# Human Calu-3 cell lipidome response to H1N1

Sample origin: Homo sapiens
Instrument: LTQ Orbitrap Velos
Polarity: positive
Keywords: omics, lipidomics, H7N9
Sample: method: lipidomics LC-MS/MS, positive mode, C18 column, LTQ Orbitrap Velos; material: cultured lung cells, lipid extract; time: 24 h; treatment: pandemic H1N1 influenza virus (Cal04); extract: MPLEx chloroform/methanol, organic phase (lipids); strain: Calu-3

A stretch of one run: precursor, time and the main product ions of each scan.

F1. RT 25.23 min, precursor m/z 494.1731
peakList = [(475.4869,100),(476.3665,98),(339.3753,27),(434.1352,19),(477.2597,18),(467.5449,17),(409.0806,14),(338.2625,13),(450.2654,12),(208.0501,11),(406.2516,10),(478.2742,10),(449.4319,6),(223.1578,6),(464.3518,6),(256.3140,6),(466.5035,5),(295.1872,5),(435.4240,5),(340.3501,5),(373.1566,5),(394.2003,5),(447.4000,5),(458.3614,4),(446.3303,4),(444.2846,4),(249.9782,4),(459.3445,4),(453.1866,4),(238.1292,4),(423.4919,3),(247.2565,3),(300.2059,3),(367.3586,3),(437.4423,3),(161.0975,3)]

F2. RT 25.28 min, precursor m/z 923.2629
peakList = [(493.0959,100),(923.2615,39),(477.0648,31),(511.1058,8),(437.0328,3),(315.0565,3),(495.0754,2),(333.0659,1),(671.1348,1),(299.0256,1),(415.1432,1),(383.0843,1),(304.9379,1)]

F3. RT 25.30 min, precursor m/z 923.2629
peakList = [(493.0832,100),(923.2687,66),(477.0534,14),(494.0349,4),(671.2274,2),(663.6031,1),(905.6552,1),(315.0367,1),(298.9237,1),(863.3555,1),(437.1141,1)]

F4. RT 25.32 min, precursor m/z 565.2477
peakList = [(509.1979,100),(335.1085,22),(279.1613,12),(271.1533,11),(453.1248,9),(548.4708,6),(215.1316,6),(547.4492,5),(371.0402,4),(241.2274,4),(510.0941,3),(546.6173,3),(377.1215,2),(507.4344,2),(505.3538,2),(521.1445,2),(529.3533,2),(501.2963,2),(243.2083,2),(223.0857,1)]

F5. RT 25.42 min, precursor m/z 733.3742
peakList = [(184.0111,100),(715.6455,18),(604.3979,13),(714.8905,10),(659.5193,7),(716.7097,7),(547.3481,7),(672.6569,7),(185.0724,7),(673.7019,7),(677.4734,6),(635.5990,6),(648.6438,6),(674.7625,4),(698.5271,4),(515.3091,3),(530.2358,3),(421.2223,3),(467.8448,3),(450.2697,3),(477.1833,3),(548.3842,3),(685.3684,3),(573.3321,3),(689.0355,3),(532.5500,3),(568.6152,3),(725.1194,3),(585.4926,2),(545.5827,2),(651.5355,2),(615.4011,2),(449.1549,2),(613.0203,2),(630.1257,2),(647.8542,2)]

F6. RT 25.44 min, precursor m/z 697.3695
peakList = [(637.3172,100),(638.2945,11),(599.6386,9),(678.9374,7),(679.6116,6),(654.3383,4),(612.5886,4),(641.3251,4),(311.2483,4),(611.8290,4),(680.5311,4),(615.0366,3),(655.5432,3),(577.7420,2),(581.3251,2),(417.1900,2),(511.2428,2),(610.1938,1),(576.0912,1),(453.1360,1),(459.2245,1),(661.8665,1),(313.2015,1),(512.3677,1),(653.3332,1),(562.5116,1),(425.3137,1)]

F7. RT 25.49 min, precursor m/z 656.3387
peakList = [(639.4423,100),(638.7526,31),(637.7887,16),(571.3028,14),(613.4769,13),(614.2793,12),(619.7988,11),(597.4034,11),(311.3228,8),(415.3276,7),(640.0530,7),(609.8354,6),(596.1480,6),(608.6617,5),(598.3218,5),(599.3432,4),(396.1473,4),(372.9894,4),(612.0855,4),(511.2334,4),(368.0953,4),(510.5979,4),(536.6545,3),(652.6877,3),(646.1277,3),(516.4375,3),(325.1007,3),(542.1088,3),(626.2636,3),(356.3029,3),(518.8254,3),(529.5277,3),(650.2379,3),(403.7092,3),(621.6564,3),(425.0488,3)]

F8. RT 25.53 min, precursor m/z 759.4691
peakList = [(524.2858,100),(630.1609,80),(183.9824,31),(468.2632,30),(219.0874,20),(686.4421,19),(742.4672,12),(217.0600,10),(605.6212,9),(504.1230,8),(741.6345,7),(281.0956,5),(574.1925,5),(685.7399,5),(700.1737,4),(430.1251,3),(282.0829,3),(503.2101,3),(701.2765,3),(429.0923,3),(185.0150,2),(523.2612,2),(525.0208,2),(630.9913,2),(518.1638,2),(564.4795,2),(740.5782,2),(699.1654,2),(163.0717,2),(674.6802,2),(203.1291,1),(643.6342,1),(356.1035,1),(703.4396,1),(696.5935,1),(727.6490,1)]

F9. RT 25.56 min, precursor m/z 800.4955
peakList = [(184.0558,100),(782.5240,83),(741.5972,34),(593.5994,32),(702.7771,25),(600.1218,17),(759.4047,14),(715.1318,14),(765.8618,13),(713.8162,13),(764.4895,13),(682.7726,12),(724.5309,12),(779.0085,10),(777.9193,10),(710.5333,10),(672.4659,10),(517.2100,10),(742.6116,9),(346.4176,9),(740.5624,9),(737.3619,8),(591.5345,8),(488.4250,7),(768.4979,6),(417.4467,6),(628.6906,6),(684.8517,6),(674.4061,6),(345.2688,6),(508.8055,6),(716.2904,6),(464.4916,6),(493.4976,5),(762.3795,5),(615.6394,5)]

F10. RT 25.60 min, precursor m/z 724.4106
peakList = [(706.6897,100),(626.5282,91),(625.5533,60),(707.6062,46),(666.5923,44),(639.2345,38),(678.4806,34),(705.7563,32),(534.3199,26),(603.5269,26),(536.5656,24),(715.4486,22),(663.5847,19),(469.3256,17),(664.4564,17),(606.7771,16),(482.4505,16),(554.4153,15),(680.1445,13),(386.3514,13),(665.6215,13),(555.8445,12),(496.3652,12),(693.1902,12),(311.2124,11),(681.7505,11),(688.6536,11),(533.4125,11),(185.0916,11),(370.1813,11),(344.1772,11),(364.3600,11),(620.6003,10),(581.2401,10),(284.2930,10),(320.3454,10)]

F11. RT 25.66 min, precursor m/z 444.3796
peakList = [(311.2501,100),(426.2393,19),(384.1507,14),(386.2328,9),(427.2969,7),(400.0532,6),(220.0168,5),(358.9816,5),(340.9865,4),(188.1189,3),(384.9888,3),(380.9369,3),(429.2303,3),(325.1674,2),(428.1621,2),(357.1937,2),(415.0923,2),(366.1204,2),(202.9280,2),(210.2376,2),(237.0642,2),(388.1096,2),(435.9709,1),(260.2497,1),(336.9788,1),(284.9507,1),(400.9756,1),(314.9259,1),(264.1879,1),(382.0677,1),(273.1565,1),(198.9429,1),(270.2433,1)]

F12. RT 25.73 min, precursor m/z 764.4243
peakList = [(546.2820,100),(736.4589,26),(547.3525,18),(328.1641,12),(737.5562,7),(746.3324,7),(285.0531,6),(579.5927,5),(708.3910,4),(666.5492,4),(749.4906,4),(184.1432,2),(747.5559,2),(704.6810,2),(327.2157,2),(706.5267,2),(729.4707,2),(635.3792,2),(722.4670,1),(219.1078,1),(720.5856,1),(715.3844,1),(679.5896,1),(627.6532,1),(242.1429,1)]

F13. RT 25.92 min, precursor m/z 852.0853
peakList = [(834.9900,100),(793.7429,37),(833.7411,20),(792.7833,17),(764.4025,9),(753.8030,6),(767.3702,6),(794.6267,5),(816.8575,4),(765.5234,3),(567.2504,3),(667.5427,3),(184.0020,3),(573.3382,3),(749.5098,3),(711.7792,3),(754.6542,3),(809.6536,3),(669.8661,2),(766.7043,2),(647.7177,2),(789.7634,2),(495.1483,2),(503.3288,2),(479.2956,2),(685.9421,2),(808.0458,2),(413.3510,2),(327.2602,2),(709.4985,2),(315.1708,1),(548.4537,1),(815.9139,1),(810.7336,1),(775.1448,1),(837.2992,1)]

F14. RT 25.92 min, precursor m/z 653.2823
peakList = [(597.2191,100),(653.2814,76),(541.1565,36),(329.0966,9),(409.0629,6),(385.1592,4),(485.0928,1),(99.0264,1),(353.0005,1)]

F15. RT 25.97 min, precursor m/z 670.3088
peakList = [(653.0028,100),(614.3229,34),(653.6691,30),(585.2617,24),(651.7507,21),(184.0456,21),(572.5497,20),(610.2506,19),(612.4014,15),(625.8664,13),(661.5212,11),(633.9826,11),(595.2379,10),(638.3925,10),(526.9014,9),(413.2352,9),(643.6840,8),(536.2042,8),(631.0234,8),(628.8846,7),(648.0685,7),(312.2858,6),(567.5771,6),(586.0795,6),(530.3842,6),(510.4334,6),(565.9417,5),(606.7440,5),(469.1123,5),(573.6238,5),(376.3685,5),(227.0843,5),(477.3969,5),(635.2274,5),(412.4590,4),(598.1690,4)]

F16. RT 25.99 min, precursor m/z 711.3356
peakList = [(653.4465,100),(693.5809,53),(613.6333,52),(651.1774,44),(692.7709,37),(652.5940,34),(668.5323,32),(694.3787,31),(667.2910,23),(522.5726,23),(626.1047,19),(539.7899,17),(483.3185,17),(582.3936,15),(446.3881,14),(467.3141,13),(701.9530,13),(648.3239,13),(564.5620,12),(675.3730,12),(607.3193,12),(627.0415,11),(548.5971,11),(565.6736,11),(676.6064,10),(454.3011,9),(560.4287,9),(682.5547,9),(449.3902,9),(579.7708,9),(591.6920,9),(681.0475,9),(369.2166,8),(295.2121,8),(637.4751,8),(670.5670,7)]

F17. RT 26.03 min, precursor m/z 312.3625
peakList = [(312.3619,100),(312.2968,12),(311.2937,5),(312.2570,1),(312.1854,1),(311.3240,1)]

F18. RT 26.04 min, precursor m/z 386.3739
peakList = [(325.3292,100),(324.3260,12),(354.2997,7),(297.2764,3),(310.3091,2),(97.9248,1),(197.9438,1),(181.1226,1)]

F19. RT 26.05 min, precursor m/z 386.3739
peakList = [(325.3373,100),(368.3681,19),(324.3275,8),(369.1908,6),(354.3621,5),(326.2975,4),(341.9653,2),(358.2990,2),(301.0652,2),(310.2927,1),(307.9275,1),(315.0226,1),(289.0393,1)]

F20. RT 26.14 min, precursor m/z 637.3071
peakList = [(581.2414,100),(525.1790,40),(637.3033,34),(393.0855,20),(337.0232,8),(469.1173,5),(184.0730,4),(147.1165,2),(239.0459,2),(353.1864,2),(449.1494,1),(295.1091,1)]

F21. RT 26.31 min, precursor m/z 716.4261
peakList = [(410.1037,100),(207.0357,59),(660.2579,55),(548.2469,41),(510.1005,28),(604.3296,23),(699.4761,20),(698.4209,19),(547.6210,18),(508.4051,13),(509.0854,12),(183.9771,10),(503.3591,10),(191.1234,9),(656.5315,9),(631.0433,9),(511.1869,8),(151.0697,7),(658.4883,6),(657.5363,6),(655.8806,6),(609.2131,5),(285.0698,5),(672.0101,5),(165.0263,4),(466.1157,4),(680.4467,4),(705.3109,3),(398.1281,3),(426.3160,3),(390.1816,3),(638.6904,3),(663.6670,3),(399.3639,3),(681.3751,3),(459.5532,2)]

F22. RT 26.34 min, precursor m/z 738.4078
peakList = [(738.4076,100),(548.2717,25),(213.1245,15),(191.1427,2),(530.2616,2),(549.2741,2),(184.0730,1),(532.2815,1),(547.2703,1),(695.3521,1),(681.3314,1),(723.3908,1)]

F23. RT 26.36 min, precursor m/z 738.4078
peakList = [(548.2953,100),(694.3516,7),(549.4790,7),(695.4688,6),(213.0687,6),(530.3439,6),(720.6970,5),(547.3428,5),(681.3677,5),(682.4008,5),(680.6119,4),(719.8726,3),(722.5603,3),(696.5182,2),(723.4559,2),(532.4462,2),(184.0498,2),(531.6175,2),(546.3513,1),(679.5253,1),(652.9938,1),(639.6733,1),(653.7069,1),(650.6011,1)]

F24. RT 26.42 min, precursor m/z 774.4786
peakList = [(184.0948,100),(774.4873,49),(716.2605,13),(756.6625,7),(671.4038,6),(730.9398,5),(718.5068,4),(589.7257,4),(591.5566,3),(715.5402,3),(738.1857,3),(731.7312,3),(604.1892,3),(633.6085,3),(674.6355,3),(533.3558,3),(676.6814,2),(462.2709,2),(700.6661,2),(514.5175,2),(611.7754,2),(556.5115,2),(672.1031,2),(642.3308,2),(729.9805,2),(504.9453,1),(339.4172,1),(517.5881,1),(644.5971,1),(453.1966,1),(558.2781,1),(698.8353,1),(689.3049,1),(615.3628,1),(456.2242,1)]

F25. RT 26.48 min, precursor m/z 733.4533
peakList = [(184.0077,100),(716.4514,26),(715.7494,22),(604.3446,10),(698.4932,10),(673.5302,9),(701.0691,9),(659.2666,8),(648.4008,7),(477.2635,6),(660.3486,6),(419.0464,6),(702.6714,5),(689.1362,5),(714.6854,5),(415.3292,5),(687.1344,4),(690.0057,4),(185.0792,4),(711.4858,4),(463.0257,4),(695.4263,4),(677.3284,4),(670.2805,3),(449.1469,3),(644.1698,3),(657.7185,3),(409.0100,3),(483.0790,3),(620.9253,3),(546.6008,3),(675.4615,3),(707.1075,3),(724.0895,3),(418.2232,3),(427.3469,2)]

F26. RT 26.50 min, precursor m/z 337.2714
peakList = [(319.3539,100),(291.1653,35),(281.0423,23),(234.1519,21),(277.2291,20),(285.1989,16),(109.1151,15),(123.1187,15),(295.7921,14),(237.2882,12),(278.0096,11),(244.0816,11),(321.0892,10),(240.2501,9),(275.2570,9),(292.9103,9),(149.0316,8),(189.2231,8),(132.8247,8),(165.1752,8),(320.0957,7),(264.8710,7),(301.2940,6),(305.1510,6),(219.2509,6),(280.0876,6),(175.2009,6),(215.1624,5),(257.0838,5),(253.2303,5),(169.1616,5),(302.2310,5),(199.0312,5),(239.1404,5),(261.2451,4),(322.1297,4)]

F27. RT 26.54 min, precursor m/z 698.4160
peakList = [(681.5465,100),(642.4032,69),(311.2605,40),(508.2866,25),(600.6326,13),(680.3136,11),(452.2150,10),(638.3448,5),(443.3159,4),(191.1011,4),(586.4633,4),(595.9824,3),(483.4802,3),(616.5573,3),(415.2437,3),(613.3439,3),(637.3808,3),(654.4679,3),(643.3762,3),(639.1434,2),(442.3965,2),(640.5961,2),(577.7720,2),(601.5621,2),(399.3548,2),(221.0768,1),(611.0056,1),(482.2642,1),(234.0626,1),(614.3151,1),(682.3765,1),(597.1755,1),(213.0888,1),(295.2871,1),(506.4641,1),(323.2015,1)]

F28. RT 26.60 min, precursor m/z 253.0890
peakList = [(168.9838,100),(229.9232,47),(108.9265,39),(116.9680,36),(195.0356,27),(150.9551,18),(132.9628,17),(193.0022,16),(211.0291,11),(239.9197,10),(235.2048,8),(150.9734,8),(109.1014,7),(217.1938,5),(123.1162,5),(126.9378,5),(95.0860,5),(197.1191,4),(235.1315,4),(121.1012,4),(217.1579,4),(225.1842,4),(137.0962,4),(97.1007,4),(198.9360,4),(100.9575,3),(163.9746,3),(110.8515,3),(168.1531,3),(136.0084,3)]

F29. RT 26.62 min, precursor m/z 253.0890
peakList = [(235.1584,100),(210.9836,78),(195.0122,74),(192.9752,43),(217.1964,20),(207.2242,14),(175.1037,12),(177.0027,11),(197.1307,9),(169.1162,9),(179.1906,7),(225.1896,7),(165.1750,6),(151.1179,6),(236.2023,6),(99.0910,4),(141.1272,4),(209.2357,3),(121.0297,3),(137.0927,3),(123.0061,3),(97.0588,2),(113.1553,2),(85.1007,2),(181.1836,2),(183.1598,2),(211.9049,2),(143.0636,1),(194.1697,1),(71.0959,1)]

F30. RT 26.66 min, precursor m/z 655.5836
peakList = [(638.3860,100),(599.3027,99),(637.4297,38),(595.3106,35),(570.7684,25),(543.2048,24),(597.6181,17),(565.8519,13),(609.7242,13),(483.3187,13),(600.4856,12),(647.2805,12),(596.7152,11),(526.5218,10),(593.5659,9),(309.2091,9),(620.3291,7),(489.3853,7),(537.7313,7),(518.4741,7),(221.1230,7),(522.3055,7),(529.3210,6),(175.1808,6),(592.3914,6),(623.4654,6),(553.4941,6),(466.4828,6),(614.2195,6),(479.4262,5),(425.3743,5),(467.2419,5),(568.3740,5),(549.8687,5),(555.1439,5),(403.9592,5)]

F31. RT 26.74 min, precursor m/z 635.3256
peakList = [(579.2462,100),(523.2010,23),(241.1504,10),(219.1703,6),(467.1489,6),(271.1523,4),(580.3118,2),(335.2860,2),(618.4326,2),(215.1056,2),(617.4863,2),(411.0894,1),(417.1434,1),(593.5810,1)]

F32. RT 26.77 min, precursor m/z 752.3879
peakList = [(722.3403,100),(752.3865,59),(562.2513,30),(213.1244,11),(720.3952,9),(563.2545,6),(184.0732,6),(532.2032,6),(654.4949,5),(737.3612,5),(191.1420,4),(506.1877,4),(696.3256,3),(695.3154,3),(724.3911,3),(680.2925,2),(664.3360,2),(653.4934,2),(694.3530,1),(102.1275,1),(546.2567,1),(709.3792,1),(327.1739,1),(133.0860,1),(146.9811,1)]

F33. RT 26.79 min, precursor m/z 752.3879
peakList = [(722.4274,100),(562.3241,59),(737.3552,54),(734.7770,31),(720.4812,27),(696.3928,24),(653.5952,24),(654.6571,24),(735.4453,15),(709.5358,12),(724.6151,11),(733.7697,10),(736.5599,9),(691.6924,9),(708.4546,7),(667.3118,7),(695.3762,7),(689.0538,6),(184.0554,5),(534.2932,5),(692.5980,5),(546.3155,5),(693.4691,5),(365.1865,4),(638.5260,4),(563.4398,4),(651.6031,4),(647.3208,4),(545.4325,4),(706.4723,4),(548.4658,3),(715.7089,3),(688.1572,3),(467.9056,3),(569.6193,3),(694.5193,3)]

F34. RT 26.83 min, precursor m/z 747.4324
peakList = [(183.9604,100),(563.5318,21),(730.4523,11),(731.4913,11),(185.0640,10),(663.0474,7),(739.6949,7),(675.3926,6),(688.7467,5),(690.2230,4),(729.5613,4),(650.5806,3),(562.5074,3),(713.4025,3),(712.3323,3),(673.6094,3),(687.8871,3),(702.6139,2),(704.2712,2),(619.5452,2),(548.3922,2),(668.2682,2),(716.5299,2),(685.2432,2),(628.5679,2),(705.6248,2),(678.8481,2),(624.3341,2),(507.2050,2),(599.4813,2),(641.1085,2),(607.6481,2),(649.5131,1),(637.7277,1),(666.4323,1),(433.1511,1)]

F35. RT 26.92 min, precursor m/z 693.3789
peakList = [(184.0731,100),(185.0767,12),(633.3140,7),(505.3526,4),(437.2084,3),(627.5065,2),(124.9977,2),(234.9668,2),(340.2612,2),(297.2408,2),(401.0060,2),(669.1459,2)]

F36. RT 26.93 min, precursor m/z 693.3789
peakList = [(184.0067,100),(675.4093,76),(633.3654,52),(505.4531,38),(608.0793,33),(676.4254,30),(635.5203,21),(678.1753,17),(630.2834,16),(605.3027,15),(674.0288,11),(283.3553,11),(636.3013,9),(634.3371,9),(531.5101,9),(401.2029,8),(617.3629,8),(611.4492,8),(323.9759,8),(658.0863,7),(423.0997,7),(461.1709,7),(483.8902,7),(563.2040,6),(655.5723,6),(577.1725,6),(547.4625,6),(510.0096,6),(551.2661,6),(516.3034,6),(637.5963,6),(649.3124,6),(589.5937,6),(503.7748,6),(304.1654,6),(468.7159,5)]

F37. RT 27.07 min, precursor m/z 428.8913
peakList = [(98.9842,100),(359.0280,27),(208.9528,23),(341.0172,18),(149.0447,15),(361.9618,4),(371.9572,4),(370.9627,3),(167.0550,3),(225.0425,3),(311.2947,3),(324.9860,3),(342.9967,2),(318.9221,2),(309.2799,2),(138.9930,1)]

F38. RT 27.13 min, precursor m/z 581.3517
peakList = [(525.1791,100),(393.0860,45),(337.0227,32),(184.0730,20),(469.1146,19),(239.0452,9),(147.1165,8),(526.1846,7),(185.0771,5),(259.8493,3),(270.1140,3),(164.9215,3),(364.7923,3),(222.9968,3),(102.1110,3),(511.9093,3),(181.1274,3),(289.0786,3),(298.6850,2),(349.4058,2)]

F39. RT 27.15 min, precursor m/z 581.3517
peakList = [(525.3239,100),(563.4362,17),(521.3500,12),(564.3710,10),(526.2886,10),(565.1149,7),(562.7549,7),(523.3552,6),(184.0491,6),(545.2369,5),(497.1129,4),(522.4949,4),(509.5289,3),(537.9469,3),(427.1935,3),(505.2389,3),(496.1451,3),(461.5375,3),(491.3972,2),(469.2956,2),(524.2891,2),(537.2549,2),(438.8637,2),(566.3956,2),(435.3512,2),(477.4287,2),(423.1304,2),(507.8495,2),(540.4332,2),(572.9492,2),(235.1654,2),(457.6623,2),(535.4648,2),(555.6699,2),(448.3825,2),(337.0612,2)]

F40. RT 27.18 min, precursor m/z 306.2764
peakList = [(306.2763,100),(264.9867,12),(265.9403,5),(222.9761,4),(227.9236,3),(299.3148,2),(212.9774,2),(220.0991,1),(244.2630,1),(200.9037,1),(114.9232,1),(176.2009,1)]
